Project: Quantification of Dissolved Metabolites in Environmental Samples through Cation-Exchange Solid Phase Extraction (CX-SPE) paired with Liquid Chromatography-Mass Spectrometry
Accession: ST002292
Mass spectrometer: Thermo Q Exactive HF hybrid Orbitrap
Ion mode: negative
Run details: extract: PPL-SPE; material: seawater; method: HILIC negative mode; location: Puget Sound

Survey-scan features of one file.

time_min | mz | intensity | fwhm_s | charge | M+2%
0.17 | 134.035 | 5.6e5 | 20 | - | -
0.17 | 130.040 | 5.5e5 | 19 | - | -
0.17 | 124.051 | 5.5e5 | 21 | - | -
0.17 | 118.040 | 5.4e5 | 20 | - | -
0.17 | 95.024 | 4.9e5 | 14 | - | -
0.17 | 147.067 | 4.8e5 | 18 | - | -
0.17 | 150.067 | 4.8e5 | 14 | 1 | -
0.17 | 131.035 | 4.7e5 | 20 | - | -
0.17 | 65.997 | 4.5e5 | 6 | - | -
0.17 | 111.055 | 4.4e5 | 14 | - | -
0.17 | 159.067 | 4.3e5 | 20 | - | -
0.17 | 157.051 | 4.2e5 | 20 | 1 | -
0.17 | 186.078 | 4.0e5 | 18 | - | -
0.17 | 108.056 | 3.9e5 | 14 | - | -
0.17 | 107.024 | 3.6e5 | 19 | - | -
0.17 | 138.066 | 3.5e5 | 14 | - | -
0.17 | 96.056 | 3.3e5 | 18 | - | -
0.17 | 177.078 | 3.3e5 | 14 | - | -
0.17 | 175.062 | 3.1e5 | 18 | - | -
0.17 | 162.067 | 3.1e5 | 20 | - | -
0.17 | 97.040 | 3.0e5 | 17 | - | -
0.17 | 67.029 | 2.8e5 | 14 | - | -
0.18 | 212.075 | 9.9e7 | 20 | 1 | 4
0.18 | 336.328 | 3.2e5 | 128 | - | -
0.18 | 61.996 | 3.0e5 | 34 | - | -
0.28 | 96.959 | 5.8e5 | 21 | - | -
0.30 | 61.001 | 4.1e5 | 50 | - | -
0.33 | 65.013 | 1.5e6 | 24 | - | -
0.33 | 122.035 | 5.1e5 | 14 | - | -
0.33 | 90.009 | 2.8e5 | 22 | - | -
0.35 | 61.987 | 2.7e6 | 11 | - | -
0.48 | 86.024 | 5.2e5 | 96 | - | -
0.52 | 61.987 | 2.4e6 | 14 | - | -
0.67 | 96.976 | 3.4e5 | 38 | - | -
0.78 | 61.987 | 2.2e6 | 10 | - | -
0.86 | 116.928 | 4.7e5 | 36 | - | -
1.00 | 96.976 | 4.0e5 | 19 | - | -
1.08 | 61.987 | 2.2e6 | 11 | - | -
1.08 | 96.976 | 3.7e5 | 9 | - | -
1.17 | 82.040 | 9.5e5 | 51 | - | -
1.20 | 172.957 | 2.9e5 | 77 | - | -
1.38 | 120.056 | 8.2e5 | 8 | 1 | -
1.38 | 121.051 | 6.5e5 | 11 | - | -
1.38 | 130.040 | 6.0e5 | 9 | - | -
1.38 | 105.045 | 5.9e5 | 13 | - | -
1.38 | 131.035 | 4.7e5 | 11 | 1 | 30
1.38 | 163.062 | 4.2e5 | 19 | - | -
1.38 | 144.056 | 2.7e5 | 7 | - | -
1.41 | 293.176 | 3.2e5 | 9 | 1 | -
1.43 | 81.045 | 5.9e5 | 51 | - | -
1.51 | 171.139 | 5.0e5 | 12 | - | -
1.52 | 213.150 | 9.3e5 | 7 | 1 | -
1.54 | 157.123 | 1.6e6 | 7 | 1 | -
1.56 | 80.916 | 8.5e5 | 5 | - | -
1.56 | 122.035 | 3.5e5 | 19 | - | -
1.56 | 229.145 | 3.0e5 | 9 | - | -
1.57 | 173.118 | 3.8e5 | 9 | - | -
1.59 | 199.134 | 9.1e5 | 7 | 1 | -
1.59 | 221.082 | 3.2e5 | 7 | - | -
1.59 | 241.145 | 3.1e5 | 9 | - | -
1.60 | 214.071 | 3.9e6 | 14 | 1 | -
1.60 | 306.880 | 3.3e6 | 7 | 1 | 47
1.60 | 61.987 | 2.5e6 | 17 | - | -
1.60 | 304.882 | 1.6e6 | 7 | 1 | -
1.60 | 143.107 | 1.5e6 | 6 | 1 | -
1.60 | 78.918 | 8.4e5 | 10 | - | -
1.60 | 321.135 | 3.5e5 | 23 | 1 | -
1.60 | 335.151 | 3.1e5 | 28 | - | -
1.60 | 349.166 | 2.7e5 | 16 | - | -
1.62 | 226.971 | 2.2e6 | 6 | 1 | 94
1.62 | 273.099 | 1.3e6 | 8 | 1 | 7
1.62 | 349.130 | 3.3e5 | 32 | 1 | -
1.62 | 363.146 | 2.9e5 | 36 | 1 | -
1.62 | 333.135 | 2.8e5 | 21 | - | -
1.62 | 215.165 | 2.7e5 | 8 | - | -
1.64 | 309.135 | 3.6e5 | 29 | - | -
1.64 | 61.996 | 3.2e5 | 12 | - | -
1.67 | 227.129 | 1.8e6 | 10 | 1 | -
1.67 | 269.140 | 3.0e5 | 14 | - | -
1.67 | 279.124 | 2.9e5 | 29 | 1 | -
1.67 | 243.172 | 2.8e5 | 8 | - | -
1.67 | 265.109 | 2.7e5 | 26 | - | -
1.68 | 185.118 | 9.6e6 | 7 | 1 | -
1.68 | 165.040 | 3.9e5 | 8 | - | -
1.68 | 126.904 | 3.1e5 | 38 | - | -
1.68 | 225.113 | 3.0e5 | 27 | - | -
1.73 | 271.119 | 1.2e6 | 11 | 1 | -
1.73 | 276.851 | 7.2e5 | 6 | - | -
1.73 | 243.124 | 7.0e5 | 8 | 1 | -
1.73 | 255.124 | 4.9e5 | 20 | - | -
1.73 | 227.108 | 4.4e5 | 12 | - | -
1.73 | 211.098 | 4.3e5 | 20 | - | -
1.73 | 223.061 | 3.4e5 | 6 | - | -
1.73 | 267.124 | 3.1e5 | 24 | - | -
1.73 | 237.114 | 2.7e5 | 23 | - | -
1.75 | 278.849 | 1.2e6 | 6 | 1 | 46
1.75 | 129.091 | 6.9e5 | 6 | - | -
1.75 | 195.102 | 3.3e5 | 13 | - | -
1.75 | 99.044 | 3.0e5 | 9 | - | -
1.78 | 285.135 | 3.3e5 | 23 | - | -
1.79 | 213.113 | 8.8e5 | 12 | 1 | -
1.81 | 229.108 | 6.4e5 | 11 | 1 | -
1.82 | 185.027 | 7.1e5 | 7 | - | -
1.82 | 257.103 | 6.8e5 | 16 | 1 | -
1.82 | 259.083 | 3.6e5 | 8 | - | -
1.84 | 215.092 | 2.2e6 | 8 | 1 | -
1.84 | 149.060 | 6.4e5 | 7 | 1 | -
1.86 | 171.102 | 8.3e6 | 9 | 1 | -
1.87 | 179.071 | 1.3e6 | 6 | 1 | -
1.87 | 153.091 | 5.9e5 | 8 | - | -
1.89 | 187.134 | 1.6e6 | 8 | 1 | -
1.90 | 287.114 | 4.7e5 | 15 | 1 | -
1.90 | 278.849 | 3.4e5 | 6 | - | -
1.90 | 273.135 | 3.2e5 | 14 | - | -
1.90 | 201.113 | 2.8e5 | 17 | - | -
1.92 | 241.108 | 6.2e5 | 25 | 1 | -
1.92 | 129.055 | 4.2e5 | 7 | - | -
1.95 | 198.940 | 1.4e6 | 6 | 1 | 94
1.97 | 183.102 | 5.6e6 | 6 | 1 | -
1.97 | 115.075 | 4.9e6 | 6 | 1 | -
1.98 | 199.097 | 2.3e6 | 12 | 1 | -
1.98 | 199.007 | 1.7e6 | 6 | 1 | 4
1.98 | 148.070 | 3.0e5 | 8 | - | -
2.00 | 149.076 | 4.6e5 | 8 | - | -
2.03 | 161.986 | 5.7e5 | 7 | - | -
2.04 | 138.019 | 4.7e5 | 7 | - | -
2.06 | 171.012 | 2.6e5 | 6 | - | -
2.08 | 181.087 | 7.7e5 | 8 | 1 | -
2.08 | 227.093 | 6.7e5 | 35 | 1 | -
2.09 | 245.067 | 5.3e5 | 11 | 1 | -
2.09 | 259.083 | 4.0e5 | 16 | 1 | -
2.11 | 157.086 | 1.1e7 | 8 | 1 | -
2.11 | 163.039 | 4.0e5 | 7 | - | -
2.11 | 61.996 | 2.9e5 | 51 | - | -
2.13 | 173.118 | 1.1e6 | 9 | 1 | -
2.13 | 145.051 | 5.8e5 | 12 | - | -
2.13 | 121.051 | 4.3e5 | 13 | - | -
2.13 | 118.040 | 3.9e5 | 14 | - | -
2.13 | 196.025 | 3.0e5 | 10 | - | -
2.14 | 80.964 | 7.4e5 | 128 | - | -
2.16 | 201.077 | 9.0e5 | 11 | 1 | -
2.16 | 61.001 | 4.8e5 | 53 | - | -
2.17 | 90.009 | 3.0e5 | 11 | - | -
2.17 | 151.039 | 2.9e5 | 9 | - | -
2.19 | 169.086 | 5.0e6 | 6 | 1 | -
2.19 | 65.013 | 1.1e6 | 11 | - | -
2.19 | 92.024 | 6.6e5 | 11 | - | -
2.19 | 217.108 | 2.9e5 | 10 | - | -
2.19 | 147.067 | 2.8e5 | 12 | - | -
2.20 | 185.082 | 4.3e6 | 5 | 1 | -
2.20 | 141.091 | 7.4e5 | 6 | - | -
2.20 | 261.135 | 3.2e5 | 5 | - | -
2.22 | 91.021 | 2.7e6 | 5 | - | -
2.22 | 167.071 | 6.3e5 | 6 | - | -
2.22 | 167.087 | 4.5e5 | 5 | - | -
2.22 | 74.990 | 4.0e5 | 4 | - | -
2.22 | 139.076 | 3.2e5 | 7 | - | -
2.22 | 192.030 | 2.6e5 | 4 | - | -
2.24 | 231.088 | 3.7e6 | 7 | 1 | 4
2.24 | 101.060 | 2.3e6 | 4 | - | -
2.24 | 245.103 | 2.2e6 | 5 | 1 | -
2.24 | 137.076 | 1.2e6 | 4 | - | -
2.24 | 199.061 | 1.0e6 | 7 | 1 | -
2.24 | 229.108 | 1.0e6 | 6 | - | -
2.24 | 185.045 | 6.5e5 | 5 | - | -
2.24 | 201.113 | 5.4e5 | 5 | - | -
2.24 | 131.070 | 5.3e5 | 5 | - | -
2.24 | 136.070 | 5.2e5 | 4 | - | -
2.24 | 311.115 | 4.9e5 | 9 | - | -
2.24 | 295.119 | 4.8e5 | 7 | - | -
2.24 | 201.124 | 4.7e5 | 9 | - | -
2.24 | 127.039 | 4.6e5 | 7 | - | -
2.24 | 297.099 | 4.5e5 | 8 | - | -
2.24 | 283.119 | 4.4e5 | 8 | - | -
2.24 | 337.130 | 4.2e5 | 9 | - | -
2.24 | 155.071 | 4.2e5 | 10 | - | -
2.24 | 110.035 | 4.1e5 | 18 | - | -
2.24 | 253.109 | 4.0e5 | 6 | - | -
2.24 | 351.146 | 4.0e5 | 6 | - | -
2.24 | 367.141 | 3.7e5 | 7 | - | -
2.24 | 241.072 | 3.5e5 | 30 | - | -
2.24 | 307.119 | 3.4e5 | 6 | - | -
2.24 | 66.009 | 3.4e5 | 8 | - | -
2.24 | 267.088 | 3.3e5 | 7 | - | -
2.24 | 211.061 | 3.2e5 | 8 | - | -
2.24 | 215.056 | 3.1e5 | 15 | - | -
2.24 | 381.157 | 3.1e5 | 7 | - | -
2.24 | 123.044 | 3.0e5 | 6 | - | -
2.24 | 365.125 | 3.0e5 | 9 | - | -
2.24 | 293.104 | 2.9e5 | 6 | - | -
2.24 | 339.146 | 2.9e5 | 9 | - | -
2.24 | 351.109 | 2.8e5 | 9 | - | -
2.24 | 335.114 | 2.8e5 | 9 | - | -
2.24 | 186.078 | 2.8e5 | 22 | - | -
2.24 | 327.109 | 2.8e5 | 9 | - | -
2.24 | 237.077 | 2.7e5 | 6 | - | -
2.24 | 383.136 | 2.7e5 | 5 | - | -
2.24 | 138.066 | 2.7e5 | 8 | - | -
2.24 | 365.161 | 2.6e5 | 7 | - | -
2.25 | 143.071 | 6.8e6 | 5 | 1 | -
